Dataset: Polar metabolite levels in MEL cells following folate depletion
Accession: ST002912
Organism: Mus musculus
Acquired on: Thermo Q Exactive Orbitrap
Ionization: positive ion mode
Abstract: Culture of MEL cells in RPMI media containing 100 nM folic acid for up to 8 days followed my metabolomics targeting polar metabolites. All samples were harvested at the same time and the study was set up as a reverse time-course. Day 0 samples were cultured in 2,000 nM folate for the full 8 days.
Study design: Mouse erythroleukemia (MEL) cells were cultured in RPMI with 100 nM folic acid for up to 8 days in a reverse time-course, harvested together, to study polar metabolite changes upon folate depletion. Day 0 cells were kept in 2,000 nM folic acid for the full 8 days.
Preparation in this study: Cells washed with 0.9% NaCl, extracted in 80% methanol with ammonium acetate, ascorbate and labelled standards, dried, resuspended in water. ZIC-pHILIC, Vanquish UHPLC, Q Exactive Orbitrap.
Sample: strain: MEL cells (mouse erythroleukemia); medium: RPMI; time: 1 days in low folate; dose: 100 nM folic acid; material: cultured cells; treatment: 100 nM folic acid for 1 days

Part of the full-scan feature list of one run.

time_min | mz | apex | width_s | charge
19.94 | 638.700 | 5.4e5 | 17 | 1
19.94 | 438.788 | 5.4e5 | 20 | 1
19.94 | 576.700 | 4.1e5 | 17 | 1
19.94 | 416.741 | 4.0e5 | 16 | -
19.94 | 478.742 | 4.0e5 | 17 | 1
19.94 | 676.655 | 3.1e5 | 17 | -
19.94 | 254.865 | 2.8e5 | 25 | -
19.94 | 598.682 | 2.1e5 | 17 | -
19.94 | 678.654 | 1.8e5 | 17 | -
19.94 | 250.843 | 1.8e5 | 22 | -
19.94 | 516.698 | 1.4e5 | 16 | 1
19.94 | 776.611 | 1.3e5 | 15 | -
19.94 | 552.656 | 1.1e5 | 17 | -
19.94 | 714.611 | 1.1e5 | 12 | -
19.94 | 636.637 | 9.9e4 | 17 | -
19.94 | 616.653 | 9.1e4 | 15 | -
19.94 | 642.697 | 8.1e4 | 17 | -
19.94 | 554.653 | 7.3e4 | 15 | -
19.94 | 816.566 | 7.1e4 | 12 | -
19.94 | 664.679 | 6.9e4 | 14 | -
19.94 | 654.609 | 6.7e4 | 12 | -
19.94 | 876.568 | 6.6e4 | 12 | -
19.96 | 180.871 | 7.2e5 | 22 | -
19.96 | 614.655 | 1.6e5 | 16 | -
19.96 | 540.742 | 1.4e5 | 16 | -
19.96 | 315.790 | 1.0e5 | 17 | -
19.96 | 778.610 | 1.0e5 | 17 | -
19.96 | 454.697 | 9.1e4 | 17 | -
19.96 | 280.844 | 8.4e4 | 17 | -
19.96 | 814.567 | 7.4e4 | 15 | -
19.96 | 652.610 | 7.1e4 | 15 | -
19.96 | 780.611 | 6.6e4 | 19 | -
19.96 | 580.698 | 5.9e4 | 16 | -
19.99 | 378.785 | 7.2e5 | 20 | -
19.99 | 129.139 | 4.3e5 | 6 | -
19.99 | 243.980 | 2.8e5 | 9 | -
19.99 | 238.875 | 1.6e5 | 23 | -
19.99 | 112.112 | 1.4e5 | 19 | -
19.99 | 156.042 | 1.2e5 | 51 | -
19.99 | 332.162 | 1.2e5 | 15 | 1
19.99 | 291.640 | 1.1e5 | 3 | -
19.99 | 232.040 | 1.1e5 | 26 | -
19.99 | 418.756 | 1.0e5 | 18 | -
19.99 | 277.094 | 9.2e4 | 19 | -
19.99 | 290.832 | 6.1e4 | 19 | -
19.99 | 277.104 | 5.8e4 | 4 | -
19.99 | 300.644 | 5.6e4 | 6 | -
20.06 | 172.919 | 2.5e5 | 37 | -
20.06 | 89.107 | 2.3e5 | 12 | -
20.09 | 152.920 | 7.8e4 | 25 | -
20.09 | 216.909 | 5.9e4 | 24 | -
20.11 | 194.877 | 2.5e5 | 32 | -
20.28 | 102.128 | 8.0e4 | 24 | -
20.31 | 87.092 | 5.9e4 | 18 | -
20.36 | 90.091 | 6.1e4 | 18 | -
20.47 | 322.832 | 7.2e4 | 18 | -
20.51 | 266.865 | 1.5e5 | 18 | -
20.56 | 306.858 | 6.2e4 | 15 | -
20.69 | 143.040 | 5.5e5 | 44 | -
20.71 | 250.892 | 1.0e5 | 20 | -
